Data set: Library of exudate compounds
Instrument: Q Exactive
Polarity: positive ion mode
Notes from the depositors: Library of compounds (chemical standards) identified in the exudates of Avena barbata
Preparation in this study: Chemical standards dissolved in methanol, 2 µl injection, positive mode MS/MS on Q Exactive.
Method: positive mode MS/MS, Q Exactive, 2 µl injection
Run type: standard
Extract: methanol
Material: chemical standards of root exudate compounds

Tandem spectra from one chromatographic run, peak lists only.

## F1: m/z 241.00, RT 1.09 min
213.993 100
232.004 69
223.977 57
209.060 6
196.967 4

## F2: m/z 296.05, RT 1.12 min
184.020 100
240.082 56
88.077 22
250.988 10
59.050 7
279.181 5
212.870 4
160.071 4
209.947 4
64.945 4
58.050 3
52.063 3

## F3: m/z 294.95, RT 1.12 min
294.953 100
184.020 34
157.050 28
240.081 11
203.092 11
250.989 8
59.050 8
221.119 5
233.844 5
58.049 3

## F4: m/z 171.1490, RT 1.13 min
171.150 100
89.072 46
72.045 18
83.086 5
111.045 1

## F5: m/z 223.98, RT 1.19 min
149.024 100
177.055 40
207.033 11
223.977 10
178.059 9
150.027 8
58.992 6

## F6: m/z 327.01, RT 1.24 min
98.985 100
174.993 57
251.001 20
183.102 5
327.012 3
59.050 3

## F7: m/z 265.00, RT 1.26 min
241.988 100
223.977 56
256.004 35
59.050 6
237.994 2
196.966 2

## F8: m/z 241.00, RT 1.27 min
213.993 100
232.004 62
223.977 48
209.061 9
217.020 4

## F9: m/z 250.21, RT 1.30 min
241.988 100
223.977 71
59.050 31
115.112 4
57.071 2
117.092 2

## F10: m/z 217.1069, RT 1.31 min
217.107 100
173.081 73
155.071 49
111.045 29
129.055 11
89.061 10
199.097 10
101.061 4
174.085 4
83.050 3
156.074 2

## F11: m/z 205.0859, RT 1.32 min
205.087 100
149.024 23
177.055 14
116.054 4
57.071 3
173.060 2
150.027 1
178.059 1
145.065 1
105.071 1

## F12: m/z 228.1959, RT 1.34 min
175.149 100
95.086 72
193.159 63
109.102 61
83.086 56
228.198 37
97.102 32
211.169 22
81.071 22
133.102 17
129.055 15
111.081 14
69.071 14
119.086 13
151.148 13
147.117 12
67.055 11
137.096 11
55.055 11
135.117 10
107.086 10
71.050 9
93.071 9
123.118 8
149.132 8
111.045 8
125.097 8
97.065 7

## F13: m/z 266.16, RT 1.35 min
99.045 100
241.988 53
223.977 25
256.004 16
249.133 11
59.050 7
242.991 4
98.985 4
257.007 3
100.048 3
173.154 3
249.208 2
115.113 2

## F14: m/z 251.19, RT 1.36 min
241.988 100
223.977 60
59.050 23
117.092 9
98.985 3

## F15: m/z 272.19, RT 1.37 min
255.160 100
195.138 50
256.164 8
196.142 4

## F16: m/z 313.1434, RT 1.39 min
91.055 100
149.024 54
272.971 14
92.059 4
150.027 4
205.086 3

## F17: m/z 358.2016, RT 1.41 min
191.107 100
358.202 39
161.097 13
192.111 5
135.081 4
173.097 3

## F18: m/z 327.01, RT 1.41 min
98.985 100
174.993 56
251.001 23
327.008 3
88.077 2

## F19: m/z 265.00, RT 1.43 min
241.988 100
223.977 58
256.004 33

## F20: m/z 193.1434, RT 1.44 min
59.050 100
161.060 22
133.066 9
117.092 6
57.035 6
105.071 4

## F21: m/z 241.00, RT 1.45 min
213.993 100
232.004 73
223.978 54
209.061 4
196.967 4

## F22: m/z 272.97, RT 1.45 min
272.971 100
255.159 26
195.138 16
254.211 12
256.163 10
196.143 2
95.086 2
199.097 2
187.997 2
113.097 2

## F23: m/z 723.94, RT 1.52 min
473.959 100
464.959 61
696.928 30
465.955 8
446.950 6
687.923 3
464.897 3

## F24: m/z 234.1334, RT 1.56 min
128.071 100
84.045 73
234.134 65
217.131 30
89.061 19
217.108 13
87.045 9
216.124 8
133.086 7
100.077 5
148.097 5
54.035 4
73.029 4
188.129 4
129.074 3
163.098 3
86.061 3
173.081 3
99.045 3
59.050 3
72.045 2
101.060 2
218.135 2
206.139 2

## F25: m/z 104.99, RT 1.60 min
59.069 100
58.066 49
60.082 21
64.928 11
85.085 11
60.076 10

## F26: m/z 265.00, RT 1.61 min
241.988 100
223.977 42
256.004 33
237.993 2

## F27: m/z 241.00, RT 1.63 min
241.004 100
213.993 23
232.003 15
223.977 12
199.038 3
89.061 2
209.061 2
133.086 1
196.967 1
134.090 1
175.985 1
200.041 1

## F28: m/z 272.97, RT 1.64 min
272.970 100
203.033 10
255.160 5
229.097 2
256.163 2
212.071 2
211.016 1
58.988 1

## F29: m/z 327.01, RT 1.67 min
98.985 100
174.993 59
251.001 28
327.009 3

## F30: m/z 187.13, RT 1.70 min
187.127 100
88.022 73
104.993 33
83.087 9
142.069 4
105.049 4

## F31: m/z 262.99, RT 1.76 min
262.986 100
220.155 73
116.054 10
104.993 9
137.918 7

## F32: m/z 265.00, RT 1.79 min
241.988 100
223.977 46
256.004 33
196.966 2

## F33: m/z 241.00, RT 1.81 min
213.993 100
232.004 69
223.977 52
209.060 9
199.037 4
195.123 3

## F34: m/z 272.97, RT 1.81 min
272.970 100
255.160 13
195.138 7
203.033 2
212.880 1
256.162 1
161.099 1
130.031 1
62.038 1

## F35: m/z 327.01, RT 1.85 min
98.985 100
174.993 56
251.001 24
327.009 4

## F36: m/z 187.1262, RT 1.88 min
187.127 100
88.022 76
104.993 29
83.086 11
142.069 5
105.049 4

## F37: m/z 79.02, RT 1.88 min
79.022 100
63.999 65
61.012 18
62.020 5
62.991 3

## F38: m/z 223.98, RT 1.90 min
149.024 100
177.055 43
223.977 13
178.059 12
201.987 8
212.846 8
167.995 7
193.111 7
143.094 6
65.920 6

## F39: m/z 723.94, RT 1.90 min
473.959 100
464.958 60
696.927 21
465.952 9
474.025 4
446.947 3
687.924 3
464.897 3
455.867 2

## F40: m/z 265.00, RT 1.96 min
241.988 100
223.977 72
256.004 34
237.993 3
196.966 2
251.985 2

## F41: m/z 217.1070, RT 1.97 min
217.106 100
173.082 45
155.071 26
111.045 16
129.055 6
199.097 6
89.061 5
130.033 3
101.060 2
83.050 2
201.112 1
123.027 1
147.066 1

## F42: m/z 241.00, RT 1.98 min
213.993 100
232.004 53
223.977 50
209.060 4
196.967 4

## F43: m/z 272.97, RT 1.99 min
272.971 100
254.212 14
255.160 4
191.921 2
97.031 2
227.869 2
82.975 2
59.021 1

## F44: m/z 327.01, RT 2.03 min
98.985 100
174.993 49
251.001 20
327.009 3

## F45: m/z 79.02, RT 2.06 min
79.022 100
63.999 67
61.012 20
62.020 5
62.991 3

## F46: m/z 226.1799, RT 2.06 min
226.181 100
180.175 38
163.149 23
198.186 14
81.071 11
181.159 10
173.133 10
95.086 10
83.086 10
121.102 8
97.102 8
107.086 7
208.170 5
67.055 5
181.176 3
100.076 3
114.962 3
114.092 2
167.071 2
124.113 2
111.081 2
69.071 2
209.155 2
93.071 2
191.144 2
109.102 2
149.133 2
55.055 2

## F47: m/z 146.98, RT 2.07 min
123.965 100
86.097 14
64.928 10
105.954 7
146.981 5
121.966 3

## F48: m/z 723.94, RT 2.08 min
473.959 100
464.959 56
696.930 24
465.958 8
446.948 5
687.922 5
241.988 2

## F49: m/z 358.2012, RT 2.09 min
191.107 100
358.202 40
161.096 11
192.111 7
135.081 4

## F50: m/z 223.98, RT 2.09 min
149.024 100
177.055 58
150.028 11
223.978 8
178.059 7
149.924 6
60.070 6
111.063 6
121.903 5
75.029 5
59.896 5

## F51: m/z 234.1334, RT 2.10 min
84.045 100
234.134 97
217.131 61
217.108 60
89.060 32
128.071 27
173.081 18
87.045 16
216.123 13
101.061 13
88.022 8
193.131 7
155.071 6
133.087 5
144.993 5
73.029 5
54.035 5
100.077 5
163.097 5
179.107 5
111.045 4
148.097 4
99.045 4
59.050 3
68.060 2
